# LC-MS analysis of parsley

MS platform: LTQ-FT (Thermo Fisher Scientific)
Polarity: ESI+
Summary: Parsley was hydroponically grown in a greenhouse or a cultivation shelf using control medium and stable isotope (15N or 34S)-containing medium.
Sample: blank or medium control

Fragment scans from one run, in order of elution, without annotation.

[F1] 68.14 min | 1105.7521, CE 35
{"peaks": [[1087.9312,100],[1088.7927,89],[910.2958,77],[1070.1204,69]]}

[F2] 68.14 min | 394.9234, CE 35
{"peaks": [[377.4186,100],[352.8684,5]]}

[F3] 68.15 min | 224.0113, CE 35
{"peaks": [[182.9314,100],[207.0064,23],[208.0528,20],[200.8545,7],[205.9998,6],[165.0081,5]]}

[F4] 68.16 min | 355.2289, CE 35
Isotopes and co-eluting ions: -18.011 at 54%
{"peaks": [[337.2753,100],[313.8194,27],[336.3379,18],[327.3934,11],[331.7433,6],[267.2485,5]]}

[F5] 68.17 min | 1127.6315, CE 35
{"peaks": [[1109.0532,100],[879.0150,100],[1110.3794,66],[1087.6078,57],[1109.7368,18],[1043.4930,12]]}

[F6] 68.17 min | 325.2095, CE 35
{"peaks": [[269.1290,100],[268.1676,94],[307.1754,17],[247.1773,5],[212.1121,4]]}

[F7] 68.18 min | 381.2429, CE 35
{"peaks": [[363.2825,100],[362.6739,18],[323.2176,9],[335.0361,9],[293.1978,6],[263.0885,5],[340.0198,5],[364.1689,4],[359.9423,4]]}

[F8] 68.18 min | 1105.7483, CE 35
{"peaks": [[1048.5658,100],[779.7194,79],[1061.5959,67],[837.0437,66],[1059.1295,61],[1072.7623,31],[1087.2047,26],[1032.9740,22],[981.5603,18],[1081.7642,16]]}

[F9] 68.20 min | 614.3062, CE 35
{"peaks": [[596.3557,100],[595.5020,88],[578.4872,48],[371.9762,37],[358.2866,30],[585.2361,29],[567.5375,28],[597.0844,26],[243.2931,24],[533.6525,22]]}

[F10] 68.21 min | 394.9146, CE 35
{"peaks": [[377.3055,100],[376.2253,17],[337.2473,4]]}

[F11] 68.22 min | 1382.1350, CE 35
{"peaks": [[1364.8301,100],[1341.9969,100],[956.1741,57],[722.4992,48]]}

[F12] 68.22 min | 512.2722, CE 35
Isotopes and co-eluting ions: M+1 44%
{"peaks": [[493.7289,100],[489.0464,73],[494.5871,64],[495.3340,47],[502.9724,45],[422.2213,41],[309.3829,34],[459.3497,29],[415.9915,28],[466.0641,21]]}

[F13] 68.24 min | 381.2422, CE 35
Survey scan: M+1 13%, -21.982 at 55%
{"peaks": [[363.4468,100],[362.8052,26],[339.7531,10],[335.1896,9],[293.2398,8],[372.3920,7],[364.3195,7],[323.2379,6],[279.2205,5],[295.2208,5]]}

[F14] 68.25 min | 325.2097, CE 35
{"peaks": [[269.1508,100],[268.1503,92],[307.1828,20],[247.2896,6]]}

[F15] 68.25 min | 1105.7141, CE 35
{"peaks": [[1103.6755,100],[855.3971,50],[875.6317,39],[1098.1534,37],[749.7916,25]]}

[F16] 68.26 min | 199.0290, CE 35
{"peaks": [[157.9795,100],[97.0314,84],[82.9557,79],[106.9912,57],[111.0645,49],[121.0074,48],[80.9614,45],[94.9376,43],[69.0214,42],[93.0609,39]]}

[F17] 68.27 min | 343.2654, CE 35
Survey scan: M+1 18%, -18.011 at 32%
{"peaks": [[324.6889,100],[307.3199,26],[269.2702,6],[247.2181,5],[123.0066,5]]}

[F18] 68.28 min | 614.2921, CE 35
{"peaks": [[595.9051,100],[568.2364,37],[597.4959,31],[416.7405,28],[587.6802,20],[283.3089,20],[430.0690,17],[556.1611,13],[477.9604,12],[349.3241,12]]}

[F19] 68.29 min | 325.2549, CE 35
{"peaks": [[269.2379,100],[268.1887,29],[307.1977,20]]}

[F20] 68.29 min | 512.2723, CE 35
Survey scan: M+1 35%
{"peaks": [[493.8140,100],[465.6752,52],[495.4284,52],[489.9042,49],[399.6838,42],[494.4769,42],[476.0932,34],[470.4978,31],[323.1438,28],[468.5100,26]]}

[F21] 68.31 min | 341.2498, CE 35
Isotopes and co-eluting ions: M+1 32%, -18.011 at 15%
{"peaks": [[325.3199,100],[324.6712,21]]}

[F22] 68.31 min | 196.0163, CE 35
{"peaks": [[154.9187,100],[138.0449,81],[177.1265,15],[137.0304,7],[139.1597,6],[149.1084,6],[152.1098,4]]}

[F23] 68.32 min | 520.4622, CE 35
{"peaks": [[502.9838,100],[502.0682,81],[479.0638,79],[363.4180,48],[479.9921,36],[433.4470,30],[401.2949,26],[231.0958,24],[461.2371,24],[456.4568,23]]}

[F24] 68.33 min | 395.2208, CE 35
{"peaks": [[377.2666,100]]}

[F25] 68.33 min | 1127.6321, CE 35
{"peaks": [[1105.2976,100],[1113.5415,83],[1109.3005,73],[1063.3048,62],[864.6346,57],[1082.7782,51],[961.0034,51]]}

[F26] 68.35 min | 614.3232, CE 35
{"peaks": [[596.5597,100],[578.4534,77],[553.1099,45],[568.8259,35],[361.0840,33],[597.4562,30],[595.3931,29],[582.4408,26],[568.2244,26],[560.1077,23]]}

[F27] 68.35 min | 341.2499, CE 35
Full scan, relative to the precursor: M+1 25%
{"peaks": [[325.2922,100],[324.4034,16]]}

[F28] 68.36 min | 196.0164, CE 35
{"peaks": [[138.0324,100],[154.9903,88],[151.9556,12],[178.1824,12],[177.1139,12],[139.0816,7],[133.1440,6],[154.0711,6],[172.8548,6],[95.0280,4]]}

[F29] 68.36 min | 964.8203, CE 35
{"peaks": [[946.1580,100],[920.8777,98],[682.1188,76],[765.6706,52],[616.1902,51],[892.3691,50],[687.5289,44],[946.9442,42],[928.2390,39],[816.6371,39]]}

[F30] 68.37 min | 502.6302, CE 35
{"peaks": [[484.4166,100],[485.4102,82],[414.8959,69],[456.4195,47],[359.3262,34],[305.8786,29],[446.9666,21],[482.3907,20],[440.8205,18],[416.4369,18]]}
